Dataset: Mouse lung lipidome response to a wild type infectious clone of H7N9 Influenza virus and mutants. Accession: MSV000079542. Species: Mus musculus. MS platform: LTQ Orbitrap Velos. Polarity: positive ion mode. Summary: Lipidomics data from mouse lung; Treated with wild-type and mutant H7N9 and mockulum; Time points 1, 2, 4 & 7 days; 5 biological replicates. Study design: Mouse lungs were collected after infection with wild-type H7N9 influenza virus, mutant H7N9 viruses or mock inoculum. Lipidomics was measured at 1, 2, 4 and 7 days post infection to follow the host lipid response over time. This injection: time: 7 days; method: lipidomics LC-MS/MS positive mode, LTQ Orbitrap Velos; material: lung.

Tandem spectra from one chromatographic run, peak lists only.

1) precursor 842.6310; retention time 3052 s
m/e | Relative intensity
657.626 | 1.00
701.581 | 0.65
784.658 | 0.50
183.987 | 0.18
656.644 | 0.13
783.568 | 0.12
655.686 | 0.11
824.623 | 0.06
782.815 | 0.04

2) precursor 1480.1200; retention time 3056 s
m/e | Relative intensity
759.611 | 1.00
721.644 | 0.85
758.638 | 0.60
760.634 | 0.59
722.629 | 0.50
720.594 | 0.50
735.736 | 0.14
773.623 | 0.12
774.651 | 0.11
1421.224 | 0.09
772.642 | 0.08
734.632 | 0.07
736.714 | 0.06
904.735 | 0.06
942.737 | 0.04
905.755 | 0.04

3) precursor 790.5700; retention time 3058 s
m/e | Relative intensity
649.620 | 1.00
184.068 | 0.48
605.620 | 0.41
550.442 | 0.07
732.659 | 0.06

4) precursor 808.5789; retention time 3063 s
m/e | Relative intensity
184.041 | 1.00
748.603 | 0.22
749.706 | 0.11

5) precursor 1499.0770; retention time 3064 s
m/e | Relative intensity
780.634 | 1.00
742.743 | 0.85
597.623 | 0.16
772.761 | 0.15
721.662 | 0.12
768.756 | 0.12
683.639 | 0.09
732.628 | 0.08
559.660 | 0.08
758.726 | 0.06
734.675 | 0.06
1441.345 | 0.06
720.822 | 0.05
781.674 | 0.04

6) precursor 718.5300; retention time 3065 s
m/e | Relative intensity
577.580 | 1.00
576.631 | 0.15
184.011 | 0.11
575.618 | 0.11
549.576 | 0.09
578.244 | 0.06

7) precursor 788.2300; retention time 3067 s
m/e | Relative intensity
184.009 | 1.00
745.550 | 0.68
647.587 | 0.66
185.017 | 0.40
186.030 | 0.29
603.589 | 0.10
744.791 | 0.05
371.129 | 0.05
187.017 | 0.05
665.651 | 0.05

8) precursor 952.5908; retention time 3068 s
m/e | Relative intensity
934.736 | 1.00
429.142 | 0.85
806.944 | 0.65
355.054 | 0.29
785.685 | 0.28
267.110 | 0.27
917.063 | 0.26
607.785 | 0.24
453.530 | 0.23
822.929 | 0.22
889.278 | 0.21
909.200 | 0.20
721.537 | 0.20
718.731 | 0.19
651.344 | 0.18
705.567 | 0.17
878.491 | 0.17
758.742 | 0.16
341.270 | 0.15
371.183 | 0.15
714.592 | 0.15
768.458 | 0.15

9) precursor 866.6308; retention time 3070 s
m/e | Relative intensity
681.604 | 1.00
848.613 | 0.18
807.623 | 0.16
806.775 | 0.12
808.725 | 0.12
184.052 | 0.08
781.724 | 0.07
725.694 | 0.05
680.858 | 0.04

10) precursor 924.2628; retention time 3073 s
m/e | Relative intensity
889.225 | 1.00
429.223 | 0.47
355.130 | 0.28
445.221 | 0.08
887.688 | 0.07
371.176 | 0.07
503.256 | 0.06
906.794 | 0.06
341.138 | 0.06
865.586 | 0.05
651.136 | 0.05
864.448 | 0.05
267.148 | 0.04

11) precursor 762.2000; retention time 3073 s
m/e | Relative intensity
184.072 | 1.00
185.076 | 0.28
186.077 | 0.23

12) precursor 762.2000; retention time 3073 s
m/e | Relative intensity
184.025 | 1.00
185.033 | 0.41
371.126 | 0.38
373.125 | 0.30
447.189 | 0.30
186.083 | 0.26
357.062 | 0.26
355.098 | 0.25
372.165 | 0.21
719.514 | 0.20
356.065 | 0.17
431.127 | 0.14
577.720 | 0.12
445.133 | 0.12
621.651 | 0.12
429.115 | 0.10
446.194 | 0.08
187.102 | 0.06
430.138 | 0.05
376.386 | 0.05
342.996 | 0.04
